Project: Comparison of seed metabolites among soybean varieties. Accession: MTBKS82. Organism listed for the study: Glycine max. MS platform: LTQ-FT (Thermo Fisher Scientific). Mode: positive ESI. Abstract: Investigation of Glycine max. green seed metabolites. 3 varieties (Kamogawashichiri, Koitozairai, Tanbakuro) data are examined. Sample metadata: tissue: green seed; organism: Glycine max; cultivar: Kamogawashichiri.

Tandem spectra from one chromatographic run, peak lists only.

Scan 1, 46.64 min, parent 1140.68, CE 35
1081.66 / 100
1082.66 / 57
1121.68 / 36
1083.63 / 20
1122.66 / 19
1123.72 / 8
1010.54 / 6
1084.63 / 4
1053.90 / 4
1124.64 / 2
1011.59 / 2
1054.81 / 2
1112.83 / 2
1111.81 / 2
1055.84 / 1
914.53 / 1
1111.02 / 1

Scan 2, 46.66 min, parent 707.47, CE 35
595.48 / 100
596.54 / 19
577.56 / 3
317.39 / 3
335.40 / 3
689.21 / 2
613.75 / 2
522.51 / 1

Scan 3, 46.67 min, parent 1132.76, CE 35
1101.43 / 100
1102.56 / 4
665.40 / 3
1043.49 / 3
1083.64 / 1

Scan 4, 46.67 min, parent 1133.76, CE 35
1101.50 / 100
1102.47 / 45
1043.44 / 2
665.34 / 2
1103.60 / 2
1084.77 / 1
1044.32 / 1
892.47 / 1

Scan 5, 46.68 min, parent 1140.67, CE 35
1081.63 / 100
1082.67 / 58
1121.73 / 47
1083.69 / 26
1122.72 / 23
1123.77 / 10
1084.75 / 8
1010.66 / 5
1124.78 / 3
1054.65 / 3
1053.73 / 2
1112.69 / 2
1111.54 / 2
914.42 / 2
880.62 / 2
1011.52 / 2
1077.91 / 1
879.51 / 1
1012.73 / 1
992.69 / 1
1113.68 / 1
1052.97 / 1
1093.85 / 1

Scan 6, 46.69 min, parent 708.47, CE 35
595.47 / 100
596.48 / 36
597.52 / 13
317.30 / 4
689.39 / 2
521.58 / 1
577.53 / 1
503.46 / 1

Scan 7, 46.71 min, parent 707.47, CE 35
595.46 / 100
596.48 / 23
317.25 / 3
577.39 / 2
521.57 / 1
335.25 / 1
689.51 / 1
503.38 / 1

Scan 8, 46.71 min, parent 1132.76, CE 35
1101.45 / 100
1043.41 / 4
1102.54 / 4
665.33 / 2
892.21 / 2
1083.71 / 1

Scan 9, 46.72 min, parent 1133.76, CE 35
1101.51 / 100
1102.45 / 49
1100.86 / 7
1043.50 / 3
1044.43 / 2
1083.49 / 2
1103.13 / 1
665.41 / 1

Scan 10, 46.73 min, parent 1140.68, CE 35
1081.64 / 100
1082.69 / 58
1121.66 / 34
1122.72 / 23
1083.69 / 20
1123.68 / 12
1010.61 / 5
1084.74 / 5
1053.60 / 5
1011.65 / 4
1124.78 / 3
1111.78 / 3
1112.70 / 2
1054.64 / 2
1055.68 / 2
881.94 / 1

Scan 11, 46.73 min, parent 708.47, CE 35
595.49 / 100
596.51 / 36
597.60 / 15
317.40 / 4
689.44 / 2
577.59 / 2
613.64 / 1

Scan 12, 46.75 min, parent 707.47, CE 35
595.45 / 100
596.53 / 23
317.37 / 5
521.53 / 2
689.40 / 1
559.44 / 1
243.49 / 1
577.53 / 1

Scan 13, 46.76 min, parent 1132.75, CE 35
1101.42 / 100
1102.55 / 6
1043.59 / 4
665.48 / 3
1083.52 / 3
892.43 / 1

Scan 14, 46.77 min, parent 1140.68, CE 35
1081.68 / 100
1082.63 / 53
1121.69 / 39
1122.69 / 20
1083.62 / 17
1123.73 / 9
1084.70 / 5
1010.57 / 4
1053.75 / 4
1124.66 / 2
1054.75 / 2
1112.68 / 2
914.60 / 2
1011.82 / 1
1012.57 / 1
1111.55 / 1

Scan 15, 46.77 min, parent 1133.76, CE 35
1101.46 / 100
1102.53 / 48
1043.40 / 4
1044.48 / 2
665.40 / 2
892.69 / 1

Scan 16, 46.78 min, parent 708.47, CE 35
595.50 / 100
596.52 / 39
597.58 / 17
317.30 / 3
577.62 / 2
315.39 / 2
614.30 / 1
335.38 / 1
503.66 / 1
613.35 / 1
539.38 / 1
559.67 / 1
689.61 / 1

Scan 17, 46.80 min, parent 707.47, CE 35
595.47 / 100
596.51 / 24
317.30 / 4
577.60 / 3
613.51 / 1
315.24 / 1
689.47 / 1
559.42 / 1
576.75 / 1

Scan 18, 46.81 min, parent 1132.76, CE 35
1101.46 / 100
1043.51 / 3
1102.62 / 3
665.40 / 2
1083.23 / 1

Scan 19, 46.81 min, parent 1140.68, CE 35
1081.61 / 100
1082.65 / 63
1121.66 / 47
1083.63 / 23
1122.61 / 22
1123.63 / 9
1084.73 / 7
1010.50 / 5
1053.56 / 4
1124.80 / 3
1054.66 / 3
1011.60 / 3
1111.77 / 3
1112.74 / 2
1055.82 / 1
880.60 / 1
1012.70 / 1
914.53 / 1
983.66 / 1

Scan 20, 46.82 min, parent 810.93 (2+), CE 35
736.60 / 100
680.11 / 56
1164.61 / 22
737.64 / 22
722.54 / 17
788.06 / 14
665.89 / 10
1065.53 / 10
1165.63 / 10
680.96 / 9
666.61 / 8
793.95 / 8
1222.65 / 7
1221.56 / 6
1066.60 / 6
308.24 / 5
793.15 / 5
723.38 / 4
727.79 / 4
681.88 / 4
994.55 / 3
1166.53 / 3
794.64 / 3
789.02 / 3
456.16 / 2
1136.67 / 2
728.62 / 2
995.47 / 2
439.30 / 2
538.35 / 2
790.00 / 2
667.57 / 2
626.60 / 2
1223.55 / 2
724.29 / 2
1137.75 / 1

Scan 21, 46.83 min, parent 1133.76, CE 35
1101.44 / 100
1102.45 / 48
1043.48 / 3
1103.40 / 3
1044.47 / 2
665.17 / 2
1083.76 / 1
892.37 / 1
666.29 / 1
859.36 / 1

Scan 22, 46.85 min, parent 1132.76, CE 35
1101.45 / 100
665.27 / 4
1102.42 / 4
1083.69 / 3
892.46 / 3
1043.53 / 2

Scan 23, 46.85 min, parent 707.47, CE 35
595.44 / 100
596.56 / 25
317.43 / 4
577.66 / 3
335.35 / 2
521.34 / 2
689.68 / 2
613.68 / 2
578.63 / 1
576.34 / 1
539.49 / 1

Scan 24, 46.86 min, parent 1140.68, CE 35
1081.63 / 100
1082.64 / 56
1121.70 / 37
1122.74 / 25
1083.66 / 19
1123.75 / 10
1111.61 / 5
1084.69 / 5
1053.68 / 4
1010.58 / 4
1011.65 / 3
1124.70 / 3
1054.69 / 3
1112.71 / 1
1012.77 / 1
1055.74 / 1
1077.77 / 1

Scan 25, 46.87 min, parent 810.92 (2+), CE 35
736.66 / 100
680.13 / 58
1164.59 / 19
722.60 / 17
737.72 / 14
681.08 / 12
787.91 / 12
1221.62 / 12
1165.55 / 10
1065.54 / 10
665.89 / 10
793.60 / 8
666.80 / 8
788.59 / 7
1066.50 / 7
1222.70 / 6
727.65 / 5
994.45 / 4
792.85 / 4
1166.55 / 4
728.47 / 4
439.30 / 4
794.30 / 3
723.64 / 3
780.32 / 3
995.52 / 3
538.40 / 2
308.17 / 2
671.45 / 2
1067.68 / 2
609.34 / 2
1136.69 / 2
251.51 / 2
1223.69 / 2
421.29 / 2
735.49 / 2

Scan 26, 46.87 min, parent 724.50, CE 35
595.48 / 100
707.41 / 23
596.48 / 5
706.77 / 4
689.24 / 4
599.49 / 2
317.36 / 2
704.57 / 2
335.43 / 1
382.45 / 1
243.24 / 1
705.55 / 1
638.51 / 1

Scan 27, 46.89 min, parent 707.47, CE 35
595.52 / 100
596.54 / 19
317.37 / 3
539.50 / 2
577.59 / 2
521.61 / 1
613.75 / 1
657.48 / 1

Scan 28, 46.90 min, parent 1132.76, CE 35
1101.41 / 100
1100.80 / 7
1102.39 / 6
1043.58 / 4
665.33 / 3
1083.82 / 1

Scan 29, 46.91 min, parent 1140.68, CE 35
1081.55 / 100
1082.63 / 63
1121.64 / 40
1122.66 / 27
1083.69 / 26
1123.65 / 6
1084.75 / 6
1053.64 / 5
1010.59 / 5
1011.69 / 4
1124.82 / 4
1054.68 / 3
1111.68 / 3
1112.66 / 2
914.39 / 2
879.52 / 1

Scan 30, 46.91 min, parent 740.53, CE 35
599.44 / 100
600.54 / 29
595.47 / 18
597.46 / 10
596.43 / 6
627.50 / 1
707.29 / 1

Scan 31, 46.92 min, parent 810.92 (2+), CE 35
736.59 / 100
680.07 / 67
1164.55 / 23
666.14 / 19
681.05 / 16
737.48 / 15
722.59 / 14
1165.58 / 14
788.16 / 13
1221.53 / 9
1065.50 / 9
723.57 / 5
793.02 / 5
1066.65 / 5
728.16 / 5
1222.59 / 5
788.92 / 4
793.77 / 4
738.13 / 4
994.52 / 4
727.49 / 3
1166.66 / 3
671.39 / 3
667.05 / 3
555.45 / 2
1223.74 / 2
308.29 / 2
1136.66 / 2
794.63 / 2
456.30 / 2
780.43 / 2
1137.69 / 2
657.63 / 2
538.17 / 2
672.19 / 2
995.48 / 2

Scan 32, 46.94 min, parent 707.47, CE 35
595.43 / 100
596.49 / 20
317.23 / 3
521.51 / 2
577.59 / 2
689.42 / 2
559.62 / 1
539.57 / 1
335.46 / 1
243.19 / 1
381.51 / 1

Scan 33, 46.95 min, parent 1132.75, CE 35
1101.40 / 100
1043.51 / 4
1102.53 / 3
665.33 / 3
1083.71 / 2
892.47 / 1

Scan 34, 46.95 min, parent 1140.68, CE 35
1081.64 / 100
1082.66 / 57
1121.69 / 36
1122.63 / 24
1083.64 / 23
1123.64 / 8
1084.66 / 7
1053.55 / 5
1111.66 / 4
1011.78 / 4
1010.63 / 3
1112.67 / 2
1054.76 / 2
1124.75 / 2
914.67 / 2
1012.57 / 1
879.48 / 1
915.69 / 1
916.69 / 1

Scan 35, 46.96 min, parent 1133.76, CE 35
1101.45 / 100
1102.48 / 56
1043.48 / 4
1044.46 / 3
1083.41 / 1
665.28 / 1
666.38 / 1
892.36 / 1

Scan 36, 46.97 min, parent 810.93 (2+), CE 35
736.59 / 100
680.08 / 63
737.41 / 25
788.12 / 22
1164.59 / 20
680.97 / 15
1165.61 / 14
666.72 / 13
665.94 / 13
1221.59 / 11
1065.52 / 10
723.23 / 9
722.46 / 9
738.05 / 8
793.19 / 7
1222.63 / 7
1166.59 / 7
727.75 / 6
1066.57 / 6
994.51 / 5
794.13 / 4
308.26 / 4
789.04 / 4
995.60 / 3
657.89 / 3
728.75 / 3
1137.63 / 3
671.47 / 3
537.82 / 3
713.73 / 2
724.26 / 2
1223.71 / 2
795.19 / 2
658.94 / 2
672.17 / 2
364.41 / 2

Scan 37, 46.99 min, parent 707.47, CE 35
595.53 / 100
596.61 / 20
317.29 / 3
521.64 / 2
689.58 / 2
559.34 / 1
613.85 / 1
577.67 / 1
657.44 / 1

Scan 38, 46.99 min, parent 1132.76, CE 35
1101.46 / 100
1102.61 / 3
1043.45 / 3
1083.74 / 3
665.51 / 3
892.46 / 2

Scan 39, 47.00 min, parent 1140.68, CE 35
1081.62 / 100
1082.68 / 50
1121.67 / 31
1083.67 / 21
1122.71 / 19
1123.72 / 9
1053.67 / 4
1084.73 / 4
1011.59 / 3
1010.63 / 3
879.71 / 2
914.65 / 2
1111.68 / 2
1124.68 / 2
1112.64 / 2
1055.56 / 2
1054.71 / 2

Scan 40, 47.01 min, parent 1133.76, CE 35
1101.45 / 100
1102.47 / 41
1043.36 / 3
1044.64 / 2
